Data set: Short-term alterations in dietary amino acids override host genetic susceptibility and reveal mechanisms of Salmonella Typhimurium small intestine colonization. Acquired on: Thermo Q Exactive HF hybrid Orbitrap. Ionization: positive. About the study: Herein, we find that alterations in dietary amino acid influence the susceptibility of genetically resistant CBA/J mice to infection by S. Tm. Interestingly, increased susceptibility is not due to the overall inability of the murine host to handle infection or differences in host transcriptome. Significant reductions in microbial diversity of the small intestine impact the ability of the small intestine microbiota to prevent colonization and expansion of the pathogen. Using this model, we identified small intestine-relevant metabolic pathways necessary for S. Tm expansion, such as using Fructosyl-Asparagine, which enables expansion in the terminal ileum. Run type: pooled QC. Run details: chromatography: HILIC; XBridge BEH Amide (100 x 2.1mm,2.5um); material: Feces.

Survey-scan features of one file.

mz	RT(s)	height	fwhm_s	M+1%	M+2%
541.155	500	5.6e5	5	21	-
410.165	500	4.3e5	6	-	-
304.100	500	8.4e5	15	-	-
908.447	500	7.6e5	8	-	-
474.292	500	7.2e5	5	26	-
383.203	500	7.2e5	11	21	-
388.182	500	7.1e5	6	-	-
371.240	500	5.8e5	8	19	-
205.082	501	1.9e6	6	-	-
417.245	501	7.0e5	6	18	-
732.338	501	2.2e6	5	77	-
347.156	501	1.0e6	10	17	-
453.245	501	7.9e5	10	22	-
249.108	501	1.9e6	6	-	-
708.877	501	9.5e5	5	80	-
131.129	502	1.9e6	4	6	-
340.198	502	1.5e6	6	-	-
137.610	502	6.2e5	5	-	-
231.098	502	2.4e6	6	-	-
259.092	502	4.3e5	6	-	-
277.103	503	2.0e6	6	11	-
187.144	503	2.0e6	5	12	-
354.213	503	9.5e5	5	29	-
564.332	503	5.3e5	4	56	-
428.220	503	5.1e5	4	33	-
397.219	504	7.6e5	5	-	-
162.076	504	2.4e6	2	-	-
325.113	504	1.1e6	6	17	-
152.124	504	2.1e6	5	-	-
365.239	504	6.2e5	3	19	-
707.221	505	7.8e5	4	-	-
333.140	505	5.8e5	8	-	-
376.171	505	4.5e5	5	-	-
243.170	505	1.8e6	5	13	-
365.105	505	1.6e6	8	-	-
558.361	505	1.1e6	5	-	-
403.193	505	8.7e5	6	25	-
310.095	505	8.5e5	5	-	-
515.330	505	6.7e5	6	23	-
473.308	505	5.2e5	5	-	-
218.114	505	3.1e6	5	9	-
375.235	505	4.4e5	6	-	-
434.188	505	4.3e5	6	-	-
317.145	506	8.7e5	5	12	-
400.771	506	6.4e5	5	55	-
230.114	506	6.1e5	4	-	-
403.230	506	5.9e5	5	29	-
235.092	506	4.2e5	5	-	-
152.628	506	6.3e5	5	30	-
373.172	506	4.6e5	20	-	-
405.161	506	4.9e5	5	-	-
474.267	506	4.3e5	6	-	-
374.166	507	1.9e6	6	16	-
246.097	507	1.3e6	8	-	-
151.622	507	1.0e6	2	19	-
721.237	507	8.1e5	5	33	-
195.086	507	7.4e5	5	-	-
428.287	507	6.4e5	10	-	-
318.129	507	6.2e5	10	-	-
374.239	507	1.8e6	5	23	-
361.244	507	1.6e6	5	17	-
187.071	507	1.0e6	9	-	-
600.371	507	8.3e5	4	33	-
589.355	507	6.3e5	4	-	-
357.139	507	5.8e5	4	-	-
204.098	507	3.1e6	4	9	4
987.483	507	1.6e6	6	-	-
561.365	507	6.7e5	4	-	-
536.219	507	4.5e5	4	-	-
116.034	507	3.6e6	6	5	-
151.630	507	7.8e5	3	-	-
186.087	507	7.3e5	4	-	-
402.246	507	5.5e5	4	-	-
735.252	507	5.2e5	4	-	-
331.234	508	2.5e6	4	-	-
379.121	508	1.2e6	6	16	-
287.135	508	1.0e6	5	14	-
641.367	508	8.2e5	5	-	-
278.135	508	7.4e5	7	-	-
480.282	508	4.5e5	6	68	-
74.024	508	2.1e6	5	-	-
348.140	508	1.2e6	5	13	-
715.409	508	7.9e5	5	28	15
356.193	508	7.9e5	8	-	-
987.984	508	1.6e6	5	72	-
560.864	508	1.0e6	5	-	-
184.108	508	5.8e5	6	-	-
641.868	508	5.7e5	5	-	-
361.172	508	4.3e5	11	-	-
329.157	509	9.1e5	5	-	-
363.187	509	8.1e5	4	22	-
216.087	509	4.1e5	9	-	-
345.249	509	2.2e6	5	19	-
238.038	509	6.0e5	6	-	-
319.161	509	5.6e5	7	-	-
322.161	509	4.5e5	5	-	-
317.218	510	2.3e6	8	17	-
575.280	510	4.1e5	5	70	-
400.240	510	3.2e6	5	62	-
417.245	510	1.6e6	5	19	-
